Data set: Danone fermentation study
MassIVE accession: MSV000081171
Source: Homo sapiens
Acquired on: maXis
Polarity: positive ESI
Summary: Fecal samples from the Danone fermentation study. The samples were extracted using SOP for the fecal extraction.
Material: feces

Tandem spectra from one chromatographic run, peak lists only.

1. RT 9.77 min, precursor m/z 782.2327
[87.045, 39.6], [117.088, 20.8],
[157.123, 26.3], [175.134, 18.8],
[233.172, 18.4], [313.197, 19.8],
[325.220, 15.0], [371.242, 19.1],
[438.791, 15.0], [447.291, 19.1],
[467.308, 28.7], [563.372, 17.9],
[621.412, 15.9], [679.452, 16.7],
[698.449, 17.6], [737.508, 20.8],
[779.509, 46.6], [779.565, 30.0],
[780.250, 20.8], [780.506, 22.2],
[780.562, 14.5], [782.225, 100.0]

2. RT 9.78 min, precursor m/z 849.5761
[87.045, 2.9], [99.080, 3.3],
[117.089, 2.8], [158.125, 2.7],
[159.137, 2.9], [233.176, 2.8],
[371.230, 2.5], [525.391, 2.8],
[679.535, 4.7], [681.544, 3.4],
[737.155, 2.6], [807.999, 13.1],
[826.580, 3.3], [827.074, 4.8],
[845.584, 5.0], [845.628, 4.2],
[846.088, 2.9], [846.584, 6.8],
[847.098, 24.5], [847.255, 2.6],
[847.601, 31.0], [849.574, 100.0]

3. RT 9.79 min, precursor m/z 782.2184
[87.043, 16.7], [99.078, 22.8],
[117.090, 28.9], [166.128, 18.7],
[175.129, 17.7], [186.126, 15.8],
[200.124, 16.7], [255.242, 18.4],
[305.877, 16.0], [313.198, 19.7],
[325.216, 20.1], [409.265, 17.2],
[496.323, 21.9], [525.859, 30.1],
[679.447, 24.0], [737.502, 23.3],
[776.549, 17.5], [779.518, 37.4],
[780.568, 20.6], [782.219, 100.0]

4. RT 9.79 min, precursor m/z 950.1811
[87.045, 37.1], [99.080, 30.0],
[117.090, 79.2], [157.122, 44.2],
[175.132, 100.0], [186.127, 43.0],
[215.143, 69.7], [233.177, 81.3],
[244.167, 49.0], [273.186, 54.9],
[291.218, 31.2], [389.269, 35.6],
[447.292, 52.0], [505.338, 30.9],
[563.372, 44.2], [622.429, 47.5],
[679.461, 49.0], [737.501, 27.3],
[795.544, 34.1], [853.594, 50.4],
[945.654, 32.3], [946.685, 27.3]

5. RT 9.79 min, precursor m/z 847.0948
[81.029, 16.8], [99.082, 19.4],
[203.126, 14.2], [215.163, 18.7],
[353.227, 14.8], [573.366, 14.5],
[677.509, 28.1], [680.530, 14.8],
[681.541, 25.8], [739.510, 14.2],
[798.048, 15.8], [808.004, 29.7],
[821.564, 18.4], [826.581, 35.5],
[827.076, 23.9], [843.571, 66.5],
[843.656, 16.1], [844.065, 99.4],
[844.572, 97.1], [845.074, 81.9],
[845.555, 29.7], [847.103, 100.0]

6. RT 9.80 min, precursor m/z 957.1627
[81.028, 9.1], [87.045, 24.5],
[99.080, 20.3], [117.090, 14.2],
[175.132, 11.0], [203.124, 10.1],
[389.248, 12.4], [447.298, 9.6],
[505.335, 8.9], [563.374, 11.8],
[621.425, 21.0], [622.425, 10.0],
[679.463, 12.3], [737.502, 21.7],
[795.548, 15.8], [853.588, 12.2],
[854.598, 12.0], [911.622, 9.0],
[936.648, 8.5], [954.698, 16.0],
[955.183, 11.3], [957.161, 100.0]

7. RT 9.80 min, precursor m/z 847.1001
[87.046, 30.2], [99.082, 19.8],
[157.128, 24.8], [264.184, 14.1],
[337.100, 23.7], [429.306, 15.6],
[677.513, 14.5], [679.530, 31.3],
[680.529, 19.1], [681.530, 23.7],
[805.550, 24.4], [808.001, 27.1],
[826.568, 35.1], [827.086, 24.8],
[828.056, 18.7], [843.563, 76.7],
[844.056, 100.0], [844.599, 85.5],
[845.088, 69.1], [845.283, 15.3],
[845.586, 58.4], [847.090, 64.1]

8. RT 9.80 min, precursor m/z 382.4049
[87.038, 10.8], [89.057, 7.4],
[93.069, 4.9], [97.102, 6.2],
[133.967, 6.8], [183.087, 7.7],
[192.074, 7.1], [203.018, 6.2],
[204.178, 8.0], [216.921, 12.3],
[217.066, 6.8], [242.171, 12.7],
[268.304, 9.3], [331.129, 7.4],
[337.212, 4.9], [338.336, 14.5],
[339.357, 7.7], [340.357, 5.6],
[382.405, 100.0]

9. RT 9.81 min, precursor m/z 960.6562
[81.033, 1.2], [87.043, 5.9],
[117.091, 1.7], [233.171, 1.1],
[447.295, 1.9], [505.334, 1.3],
[563.375, 1.3], [679.472, 1.9],
[737.498, 2.8], [795.549, 1.7],
[853.567, 1.2], [854.588, 1.3],
[911.625, 1.6], [936.636, 2.2],
[937.136, 4.1], [937.643, 1.7],
[957.163, 11.0], [957.306, 1.2],
[957.667, 10.6], [958.181, 14.9],
[958.688, 17.2], [960.662, 100.0]

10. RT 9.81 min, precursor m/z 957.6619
[87.044, 43.3], [203.134, 9.7],
[341.193, 12.0], [389.261, 8.9],
[447.298, 8.8], [505.333, 12.6],
[563.379, 17.2], [621.420, 21.4],
[679.459, 18.7], [719.501, 9.2],
[737.498, 16.6], [795.544, 25.0],
[853.589, 19.9], [854.585, 9.1],
[911.642, 13.5], [936.638, 28.4],
[937.146, 25.2], [937.646, 26.0],
[954.687, 8.6], [955.173, 16.0],
[955.700, 10.9], [957.665, 100.0]

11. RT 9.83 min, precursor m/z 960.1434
[87.044, 11.9], [117.090, 3.0],
[203.130, 3.2], [447.292, 2.7],
[563.384, 2.7], [621.415, 2.6],
[737.504, 2.5], [795.542, 3.8],
[853.591, 3.1], [879.588, 2.0],
[911.614, 2.5], [936.641, 5.2],
[937.139, 5.4], [937.638, 4.4],
[938.142, 2.5], [956.201, 3.9],
[957.161, 33.7], [957.321, 2.1],
[957.584, 2.1], [957.664, 35.6],
[958.179, 35.4], [960.143, 100.0]

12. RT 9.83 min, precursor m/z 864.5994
[87.044, 13.6], [101.073, 5.2],
[206.203, 5.2], [229.143, 5.4],
[255.236, 10.1], [323.266, 4.9],
[337.102, 6.8], [375.940, 5.2],
[644.447, 5.7], [648.449, 4.8],
[785.569, 5.2], [860.237, 6.7],
[860.579, 12.7], [860.646, 6.7],
[860.919, 22.0], [861.261, 7.7],
[861.602, 21.3], [862.071, 6.8],
[862.131, 10.3], [862.503, 5.9],
[862.613, 21.0], [864.601, 100.0]

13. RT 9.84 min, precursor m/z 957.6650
[87.044, 67.4], [88.048, 7.3],
[99.079, 7.1], [175.132, 10.1],
[203.127, 12.4], [233.173, 7.8],
[389.249, 7.7], [505.329, 14.7],
[679.463, 16.2], [737.500, 8.1],
[795.541, 8.9], [796.572, 7.6],
[853.596, 8.1], [908.120, 8.7],
[936.631, 24.0], [937.137, 23.3],
[937.632, 16.7], [938.153, 8.4],
[954.683, 18.4], [955.219, 9.1],
[955.672, 10.7], [957.660, 100.0]

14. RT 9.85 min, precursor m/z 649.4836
[81.031, 5.5], [87.044, 5.4],
[99.080, 5.5], [186.124, 5.1],
[211.093, 7.6], [247.832, 13.9],
[248.162, 5.3], [267.180, 6.8],
[306.208, 6.3], [337.106, 100.0],
[338.105, 20.3], [351.224, 4.7],
[389.253, 5.9], [438.282, 7.6],
[447.296, 5.8], [505.336, 7.7],
[617.467, 7.1], [618.452, 4.8],
[646.436, 10.3], [647.429, 58.3],
[647.759, 38.1], [649.478, 23.7]

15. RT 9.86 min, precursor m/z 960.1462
[87.044, 7.9], [117.091, 1.8],
[175.131, 1.4], [447.302, 1.6],
[475.292, 1.4], [563.380, 2.9],
[621.415, 1.6], [679.455, 2.3],
[795.547, 2.7], [853.582, 2.1],
[936.639, 3.7], [937.137, 6.7],
[937.645, 3.1], [938.147, 1.6],
[956.193, 1.6], [956.683, 1.8],
[957.166, 26.5], [957.577, 3.2],
[957.665, 31.8], [957.979, 2.1],
[958.177, 30.7], [960.142, 100.0]

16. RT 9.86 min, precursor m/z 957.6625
[87.045, 45.0], [117.090, 6.2],
[145.088, 7.5], [203.125, 12.5],
[287.183, 7.5], [371.236, 7.7],
[475.291, 6.1], [505.334, 5.9],
[563.387, 6.4], [621.419, 6.8],
[679.459, 7.0], [795.552, 8.5],
[873.592, 5.9], [878.598, 6.8],
[936.627, 21.2], [937.140, 26.2],
[937.645, 13.8], [938.118, 6.2],
[954.696, 14.0], [955.182, 11.4],
[955.688, 7.8], [957.665, 100.0]

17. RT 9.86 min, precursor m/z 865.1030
[99.079, 6.2], [157.120, 12.7],
[158.126, 5.0], [215.162, 5.4],
[244.169, 4.4], [255.234, 7.6],
[296.207, 4.6], [365.134, 4.6],
[505.353, 5.2], [545.364, 7.9],
[786.009, 5.3], [814.320, 4.5],
[822.985, 5.2], [860.924, 24.3],
[861.254, 29.1], [861.614, 13.3],
[861.711, 5.7], [862.120, 16.6],
[862.621, 19.3], [863.123, 8.5],
[863.574, 22.8], [865.101, 100.0]

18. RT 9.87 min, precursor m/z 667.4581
[81.030, 11.8], [117.090, 18.5],
[134.108, 4.4], [157.122, 4.8],
[175.133, 9.6], [215.139, 5.9],
[233.174, 4.9], [247.838, 8.6],
[258.141, 4.5], [279.711, 4.7],
[313.193, 5.3], [342.718, 4.4],
[351.230, 5.7], [467.803, 6.8],
[525.347, 6.7], [541.915, 4.5],
[591.389, 5.7], [664.352, 4.9],
[664.499, 6.4], [664.974, 4.8],
[665.474, 5.7], [667.456, 100.0]

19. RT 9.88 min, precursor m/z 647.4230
[81.026, 5.4], [87.043, 13.5],
[117.094, 5.2], [175.135, 15.5],
[186.124, 6.2], [200.122, 7.1],
[203.122, 5.3], [244.162, 4.4],
[247.830, 9.5], [257.163, 5.0],
[267.181, 6.6], [305.869, 5.8],
[337.105, 100.0], [338.105, 13.3],
[389.254, 4.4], [467.306, 4.6],
[505.335, 4.4], [621.434, 5.7],
[632.760, 4.6], [640.778, 7.6],
[641.442, 4.2], [647.427, 60.0]

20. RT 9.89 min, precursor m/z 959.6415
[81.033, 1.8], [87.043, 10.4],
[99.076, 2.1], [101.095, 2.0],
[203.124, 2.1], [215.145, 1.9],
[255.161, 2.2], [387.234, 1.7],
[389.246, 1.7], [679.458, 1.9],
[738.511, 1.7], [853.585, 2.0],
[936.641, 4.1], [937.140, 6.0],
[937.658, 4.3], [955.705, 3.6],
[956.208, 2.1], [956.674, 2.6],
[957.166, 30.2], [957.665, 38.9],
[957.988, 2.2], [959.641, 100.0]

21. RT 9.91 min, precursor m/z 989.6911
[87.044, 3.3], [117.090, 6.8],
[291.219, 2.9], [320.234, 2.4],
[329.191, 3.5], [349.252, 2.1],
[365.141, 2.0], [370.760, 2.1],
[381.266, 2.4], [429.321, 3.1],
[505.327, 2.0], [543.373, 2.5],
[564.389, 3.8], [735.493, 2.9],
[961.154, 2.5], [966.672, 3.7],
[985.743, 2.3], [986.188, 7.9],
[986.705, 5.7], [987.201, 13.1],
[987.713, 18.0], [989.688, 100.0]

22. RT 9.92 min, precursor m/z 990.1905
[99.080, 2.4], [117.091, 5.9],
[147.121, 2.2], [255.158, 2.7],
[337.109, 3.2], [365.141, 2.2],
[371.240, 2.2], [661.463, 2.2],
[679.462, 3.3], [737.505, 4.3],
[795.539, 3.3], [960.174, 2.1],
[961.186, 2.8], [986.198, 4.3],
[986.693, 9.8], [987.025, 2.5],
[987.214, 13.8], [987.703, 10.7],
[988.209, 11.3], [988.505, 3.5],
[988.677, 19.8], [990.190, 100.0]

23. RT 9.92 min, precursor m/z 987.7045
[87.044, 38.0], [101.098, 41.3],
[157.122, 21.2], [186.123, 36.1],
[193.154, 22.6], [254.858, 19.7],
[445.274, 19.7], [505.335, 20.7],
[563.383, 19.2], [573.489, 21.2],
[621.433, 26.5], [681.481, 17.3],
[795.547, 33.7], [815.578, 17.3],
[823.537, 17.8], [979.210, 21.6],
[982.418, 19.2], [983.751, 17.3],
[985.226, 25.0], [985.744, 26.0],
[986.197, 33.7], [987.713, 100.0]

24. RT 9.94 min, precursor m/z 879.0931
[87.041, 8.9], [101.067, 12.7],
[165.118, 5.5], [301.218, 6.1],
[322.708, 7.1], [371.242, 6.3],
[372.238, 6.5], [451.260, 6.8],
[707.521, 6.6], [811.619, 6.3],
[815.571, 6.1], [826.575, 5.5],
[855.594, 19.4], [875.110, 7.7],
[875.240, 7.5], [875.611, 10.8],
[875.672, 6.6], [876.123, 26.1],
[876.627, 20.7], [876.979, 7.2],
[877.120, 8.0], [879.101, 100.0]

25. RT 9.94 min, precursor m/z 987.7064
[115.075, 19.4], [157.119, 11.0],
[175.132, 18.8], [360.257, 11.0],
[389.250, 12.6], [505.335, 9.9],
[563.384, 13.7], [679.457, 14.8],
[736.543, 10.2], [737.482, 16.9],
[795.549, 9.9], [796.543, 21.0],
[901.618, 10.5], [902.604, 12.4],
[938.646, 10.5], [972.642, 12.1],
[983.694, 12.9], [984.718, 14.8],
[985.218, 12.4], [985.720, 11.6],
[986.178, 35.2], [987.705, 100.0]

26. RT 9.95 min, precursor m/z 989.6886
[87.044, 1.5], [99.072, 1.4],
[115.080, 1.5], [117.090, 1.9],
[175.132, 1.9], [291.215, 1.3],
[621.423, 1.9], [679.442, 2.0],
[680.445, 1.4], [795.548, 2.2],
[853.598, 2.1], [937.966, 1.5],
[985.740, 1.6], [986.057, 1.3],
[986.188, 5.8], [986.534, 1.3],
[986.622, 1.6], [986.690, 6.0],
[987.203, 19.9], [987.571, 2.1],
[987.714, 13.8], [989.684, 100.0]

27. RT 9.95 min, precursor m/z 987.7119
[87.043, 17.3], [117.090, 35.0],
[175.131, 38.5], [203.131, 27.2],
[233.174, 33.2], [291.236, 14.8],
[429.275, 14.5], [447.291, 15.5],
[505.334, 17.7], [680.466, 26.5],
[708.489, 15.2], [853.597, 15.2],
[902.103, 21.2], [902.593, 27.2],
[910.618, 18.4], [966.165, 31.4],
[966.682, 14.8], [979.216, 21.5],
[984.736, 27.9], [985.738, 17.0],
[986.190, 64.0], [987.704, 100.0]

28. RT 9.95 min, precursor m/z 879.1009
[81.031, 9.9], [117.088, 5.6],
[157.122, 4.8], [215.163, 4.6],
[217.106, 9.0], [282.211, 5.4],
[293.166, 5.8], [297.012, 4.6],
[399.193, 4.8], [597.410, 6.2],
[603.397, 5.2], [612.409, 4.6],
[853.589, 5.7], [856.095, 9.8],
[874.604, 4.8], [875.653, 7.4],
[875.925, 8.3], [876.117, 20.6],
[876.617, 9.1], [876.679, 13.2],
[877.131, 7.4], [879.099, 100.0]

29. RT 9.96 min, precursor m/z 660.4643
[81.031, 77.6], [101.095, 23.0],
[117.090, 100.0], [157.119, 26.4],
[175.133, 52.5], [186.125, 24.5],
[233.176, 41.0], [247.831, 49.1],
[248.168, 26.7], [255.155, 32.0],
[267.184, 64.6], [273.186, 37.0],
[302.206, 40.4], [331.223, 28.9],
[409.263, 27.3], [447.289, 22.0],
[487.316, 27.3], [496.332, 31.7],
[505.337, 31.1], [657.438, 58.1],
[657.479, 28.9], [657.767, 33.5]

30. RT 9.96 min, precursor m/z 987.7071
[87.046, 24.2], [117.090, 26.7],
[175.132, 14.4], [291.222, 12.3],
[337.108, 13.8], [447.300, 13.8],
[505.334, 11.6], [563.380, 10.3],
[679.455, 24.7], [853.597, 9.0],
[911.616, 8.8], [965.635, 9.6],
[966.156, 20.1], [966.662, 10.8],
[969.686, 12.1], [970.672, 7.8],
[983.703, 11.8], [985.230, 9.1],
[985.737, 23.0], [986.004, 8.5],
[986.184, 36.0], [987.707, 100.0]
